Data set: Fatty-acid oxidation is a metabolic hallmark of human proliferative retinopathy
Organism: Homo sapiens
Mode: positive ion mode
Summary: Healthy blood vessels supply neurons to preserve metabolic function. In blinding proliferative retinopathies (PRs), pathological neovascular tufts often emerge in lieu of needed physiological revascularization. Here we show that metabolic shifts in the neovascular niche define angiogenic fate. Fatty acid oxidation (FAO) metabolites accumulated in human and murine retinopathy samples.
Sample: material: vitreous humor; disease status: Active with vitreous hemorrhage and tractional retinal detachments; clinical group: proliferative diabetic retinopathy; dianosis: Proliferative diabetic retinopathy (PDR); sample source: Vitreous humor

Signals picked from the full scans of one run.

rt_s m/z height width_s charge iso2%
304 111.020 2.1e5 3 - -
304 168.065 1.1e5 15 - -
305 131.930 6.7e5 3 - -
305 133.927 1.9e5 2 - -
305 213.959 1.3e5 2 - -
305 77.039 1.3e5 4 - -
305 170.961 1.3e5 3 - -
305 308.858 1.1e5 2 - -
305 138.995 1.4e6 3 - -
305 113.964 1.4e6 2 - -
305 154.990 1.1e6 3 - -
305 159.969 8.9e5 2 - -
305 89.507 7.6e5 2 - -
305 180.990 7.0e5 2 - -
305 110.522 6.0e5 2 - -
305 287.889 5.3e5 2 - -
305 97.969 4.6e5 2 - -
305 109.022 4.1e5 2 - -
305 139.988 3.9e5 3 - -
305 139.963 3.8e5 2 - -
305 328.915 3.7e5 2 - -
305 213.983 3.5e5 2 - -
305 99.014 3.4e5 2 - -
305 97.514 3.3e5 2 - -
305 181.988 2.9e5 3 - -
305 112.018 2.8e5 2 - -
305 186.981 2.7e5 2 - -
305 224.011 2.6e5 2 - -
305 318.886 2.1e5 3 - -
305 183.986 1.8e5 2 - -
305 98.014 1.6e5 2 - -
305 110.520 1.4e5 2 - -
305 109.522 1.3e5 3 - -
305 142.959 1.3e5 3 - -
305 145.954 1.1e5 3 - -
307 177.066 4.6e5 6 - -
307 214.084 2.4e5 10 - -
308 320.096 1.0e5 6 - -
308 74.096 1.1e6 7 - -
308 451.164 3.7e5 4 1 -
308 98.060 1.1e5 5 - -
309 298.114 1.8e5 5 - -
309 111.020 2.5e5 2 - -
309 110.522 1.9e5 2 - -
309 166.072 1.8e5 5 - -
309 109.022 1.4e5 3 - -
309 77.039 1.1e5 4 - -
310 273.048 1.9e5 8 - -
310 280.150 1.1e5 5 - -
310 173.081 1.0e5 9 - -
310 233.063 4.4e5 8 1 -
310 109.032 2.4e5 5 - -
310 214.096 2.0e5 2 - -
310 214.084 1.9e5 6 - -
310 189.073 1.1e5 10 - -
310 215.102 1.1e5 13 - -
311 433.332 1.3e5 5 2 -
311 113.964 1.3e6 2 - -
311 138.995 1.3e6 2 - -
311 154.990 1.0e6 2 - -
311 131.930 8.1e5 2 - -
311 174.953 7.5e5 2 - -
311 89.507 5.5e5 2 - -
311 111.020 3.7e5 2 - -
311 139.988 3.6e5 2 - -
311 213.983 3.5e5 2 - -
311 139.963 3.4e5 2 - -
311 97.969 2.9e5 2 - -
311 109.022 2.1e5 2 - -
311 133.927 2.1e5 2 - -
311 143.959 1.8e5 2 - -
311 174.956 1.6e5 2 - -
312 227.175 2.4e5 5 1 -
312 141.102 1.5e5 5 - -
312 215.063 1.0e5 6 - -
313 483.376 1.6e5 4 2 -
313 177.102 1.3e5 5 - -
313 184.985 6.0e5 4 - -
313 89.507 4.8e5 4 - -
314 146.980 1.6e6 32 1 -
314 217.107 6.9e5 64 - -
314 121.966 1.1e5 25 - -
315 271.092 3.6e5 6 1 -
315 245.948 1.3e5 7 - -
315 144.009 1.3e5 10 - -
315 293.074 1.0e5 5 - -
315 328.892 1.3e5 7 - -
316 159.969 1.1e6 4 - -
316 111.020 8.5e5 3 - -
316 131.930 8.2e5 2 - -
316 180.990 7.8e5 4 - -
316 110.522 7.0e5 4 - -
316 97.969 4.9e5 4 - -
316 109.022 4.8e5 4 - -
316 139.963 4.6e5 4 - -
316 287.889 4.4e5 6 - -
316 97.514 4.1e5 3 - -
316 186.981 3.9e5 4 - -
316 213.983 3.7e5 4 - -
316 99.014 3.4e5 4 - -
316 181.988 3.0e5 4 - -
316 328.915 2.9e5 3 - -
316 99.512 2.8e5 4 - -
316 112.018 2.6e5 6 - -
316 140.996 2.3e5 4 - -
316 133.927 2.2e5 2 - -
316 183.985 2.2e5 8 - -
316 140.962 2.2e5 4 - -
316 103.956 2.0e5 9 - -
316 170.961 1.6e5 4 - -
316 142.959 1.6e5 5 - -
316 109.522 1.4e5 4 - -
316 99.012 1.3e5 3 - -
316 110.518 1.3e5 4 - -
316 98.013 1.2e5 6 - -
316 142.991 1.0e5 3 - -
316 283.175 4.7e5 42 - -
316 120.011 2.2e5 8 - -
316 224.011 2.1e5 4 - -
316 162.076 1.3e5 2 - -
316 216.972 1.3e5 7 - -
317 257.113 1.1e6 5 1 -
317 201.984 1.1e6 9 - -
317 300.201 3.0e5 42 1 -
317 616.176 2.1e5 9 1 -
317 111.044 1.8e5 6 - -
318 74.096 1.3e6 13 - -
318 451.164 5.8e5 3 1 -
318 128.070 4.1e5 5 1 -
318 145.097 2.2e5 4 - -
318 188.054 1.5e5 5 - -
319 166.072 4.8e5 7 - -
320 114.091 9.8e5 56 - -
320 287.889 7.6e5 3 - -
320 139.988 6.3e5 2 - -
320 318.886 5.0e5 3 - -
320 328.915 4.3e5 2 - -
320 178.089 1.2e5 5 - -
321 216.085 1.3e6 51 - -
321 221.064 3.8e5 5 - -
321 181.072 8.1e5 5 1 -
321 199.082 5.2e5 5 1 -
321 100.112 3.1e5 13 - -
321 157.072 1.7e5 5 - -
321 455.345 1.1e5 5 2 -
321 243.046 1.0e5 3 - -
322 364.121 2.5e5 2 - -
322 245.074 1.3e5 4 - -
322 214.084 2.2e5 6 - -
323 100.112 1.0e6 2 1 -
323 505.389 2.4e5 3 2 -
323 550.628 1.0e6 5 1 10
324 138.995 1.4e6 4 1 -
324 131.930 7.3e5 2 - -
324 89.507 6.1e5 2 - -
324 139.988 5.0e5 4 - -
324 97.969 4.8e5 2 - -
324 475.325 4.3e5 4 1 -
324 227.565 4.2e5 5 1 -
324 453.343 4.2e5 4 1 -
324 110.521 3.8e5 2 - -
324 213.983 3.2e5 4 - -
324 226.788 2.5e5 5 1 -
324 133.927 2.3e5 3 - -
324 214.084 2.2e5 10 - -
324 226.785 1.3e5 5 1 -
324 137.000 1.1e5 3 - -
324 145.954 1.1e5 5 - -
324 77.038 1.1e5 6 - -
324 113.964 1.6e6 3 - -
324 154.990 1.2e6 2 - -
324 287.889 5.6e5 4 - -
324 328.915 3.7e5 4 - -
324 522.597 3.1e5 5 1 -
324 272.233 3.1e5 5 1 -
324 112.018 2.0e5 5 - -
324 308.857 2.0e5 3 - -
324 213.960 1.7e5 9 - -
324 99.512 1.5e5 2 - -
324 300.264 1.5e5 4 - -
324 328.892 1.3e5 3 - -
324 215.980 1.2e5 5 - -
325 118.065 1.5e6 3 - -
325 228.172 1.3e6 5 1 -
325 203.035 9.4e5 6 - -
325 163.042 5.1e5 6 - -
325 265.131 3.4e5 5 - -
325 312.130 1.9e5 6 - -
325 133.032 1.5e5 6 - -
325 226.111 1.3e5 7 - -
325 109.022 2.5e5 3 - -
325 750.543 1.3e5 3 1 -
326 111.020 5.0e5 4 - -
326 752.558 1.8e5 4 1 -
326 272.982 1.5e5 11 - -
326 173.081 1.2e5 5 - -
326 283.011 1.1e5 8 - -
327 186.076 4.3e5 5 - -
327 491.373 1.7e5 5 2 -
327 155.054 2.6e5 4 - -
